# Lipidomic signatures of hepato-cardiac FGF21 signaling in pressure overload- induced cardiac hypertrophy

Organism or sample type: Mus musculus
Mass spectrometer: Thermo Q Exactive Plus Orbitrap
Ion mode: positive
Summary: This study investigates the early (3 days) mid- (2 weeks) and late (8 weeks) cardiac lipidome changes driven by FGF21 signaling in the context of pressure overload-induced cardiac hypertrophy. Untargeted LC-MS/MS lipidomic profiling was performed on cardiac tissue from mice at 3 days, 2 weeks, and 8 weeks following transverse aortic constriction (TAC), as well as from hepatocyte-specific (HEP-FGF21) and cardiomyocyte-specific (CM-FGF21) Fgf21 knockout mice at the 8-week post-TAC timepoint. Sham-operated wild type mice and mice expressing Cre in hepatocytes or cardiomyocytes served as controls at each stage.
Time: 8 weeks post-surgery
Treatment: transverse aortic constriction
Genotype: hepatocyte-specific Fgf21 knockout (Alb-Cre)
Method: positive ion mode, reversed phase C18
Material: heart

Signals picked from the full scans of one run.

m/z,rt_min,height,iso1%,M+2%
790.6115,9.23,1.1e6,-,-
252.1819,9.23,5.7e5,-,-
275.1753,9.23,4.3e5,-,-
603.5352,9.26,1.0e6,-,-
322.2125,9.26,5.1e5,-,-
243.1857,9.26,4.9e5,-,-
966.7074,9.33,5.9e5,-,-
262.1550,9.33,5.0e5,-,-
508.2828,9.36,9.5e5,-,-
526.2935,9.36,8.1e5,-,-
173.1076,9.36,5.7e5,-,-
782.5705,9.39,1.2e6,-,-
816.7203,9.42,9.9e5,-,-
800.7247,9.42,6.4e5,-,-
771.6119,9.42,6.2e5,-,-
285.3344,9.42,5.2e5,-,-
283.2380,9.42,4.8e5,-,-
187.1232,9.42,4.7e5,-,-
253.2273,9.45,5.2e5,-,-
304.2383,9.45,4.7e5,-,-
921.6707,9.48,6.8e5,-,-
237.1235,9.48,4.9e5,-,-
218.1543,9.51,4.6e5,-,-
261.2425,9.55,5.0e5,-,-
212.1476,9.55,4.8e5,-,-
230.1864,9.55,4.8e5,-,-
178.0865,9.58,4.5e5,-,-
186.1279,9.61,4.3e5,-,-
190.1593,9.64,7.0e5,-,-
253.2216,9.64,6.4e5,-,-
163.0868,9.64,4.8e5,-,-
256.1909,9.64,4.6e5,-,-
295.2604,9.64,4.2e5,-,-
617.4675,9.67,4.6e5,-,-
293.1971,9.70,6.1e5,-,-
162.1124,9.70,5.9e5,-,-
396.3322,9.70,4.9e5,-,-
265.2101,9.70,4.8e5,-,-
253.2103,9.76,4.7e5,-,-
239.1583,9.76,4.4e5,-,-
267.2292,9.76,3.9e5,-,-
307.2492,9.80,4.8e5,-,-
782.5707,9.83,1.1e6,-,-
171.1130,9.83,4.9e5,-,-
290.1863,9.86,5.5e5,-,-
880.6214,9.86,4.7e5,-,-
181.1450,9.86,4.0e5,-,-
684.5573,9.89,9.5e5,-,-
162.1123,9.89,6.0e5,-,-
223.1554,9.89,4.6e5,-,-
285.1809,9.89,4.5e5,-,-
816.5528,9.93,1.2e6,63,-
201.1388,9.93,6.0e5,-,-
320.2809,9.93,4.6e5,-,-
294.1812,9.96,5.4e5,-,-
792.5537,9.96,5.1e5,-,-
162.1028,9.96,4.3e5,-,-
820.5866,9.98,6.9e5,-,-
202.1188,9.98,4.3e5,-,-
822.6386,10.01,8.0e5,-,-
162.1118,10.01,6.2e5,-,-
331.2493,10.01,4.6e5,-,-
243.1857,10.01,4.5e5,-,-
241.1659,10.14,4.5e5,-,-
800.5576,10.17,5.9e5,-,-
813.6214,10.17,5.8e5,-,-
275.1754,10.17,4.2e5,-,-
183.1574,10.24,5.6e5,-,-
163.0868,10.24,4.6e5,-,-
208.1527,10.27,5.6e5,-,-
790.5754,10.30,7.4e5,-,-
321.2536,10.30,4.9e5,-,-
285.3345,10.33,5.7e5,-,-
265.1660,10.33,4.1e5,-,-
557.3991,10.36,4.6e5,-,-
784.5805,10.42,6.0e5,-,-
820.5866,10.46,6.5e5,-,-
224.1869,10.46,4.8e5,-,-
283.2380,10.49,4.7e5,-,-
304.2020,10.49,4.4e5,-,-
159.1129,10.49,4.1e5,-,-
340.3938,10.52,4.8e5,-,-
750.5415,10.58,7.7e5,-,-
173.1076,10.58,5.2e5,-,-
252.1787,10.58,4.3e5,-,-
160.0969,10.58,4.2e5,-,-
170.1371,10.58,4.2e5,-,-
244.2020,10.61,6.4e5,-,-
816.7201,10.61,5.8e5,-,-
256.1908,10.61,4.5e5,-,-
758.5711,10.64,7.2e5,-,-
850.6329,10.64,6.0e5,-,-
186.1279,10.67,5.4e5,-,-
245.1942,10.71,4.9e5,-,-
157.0973,10.74,4.4e5,-,-
304.2019,10.74,4.2e5,-,-
661.4935,10.77,4.6e5,-,-
230.1864,10.77,4.5e5,-,-
705.5199,10.77,4.5e5,-,-
236.2121,10.77,4.3e5,-,-
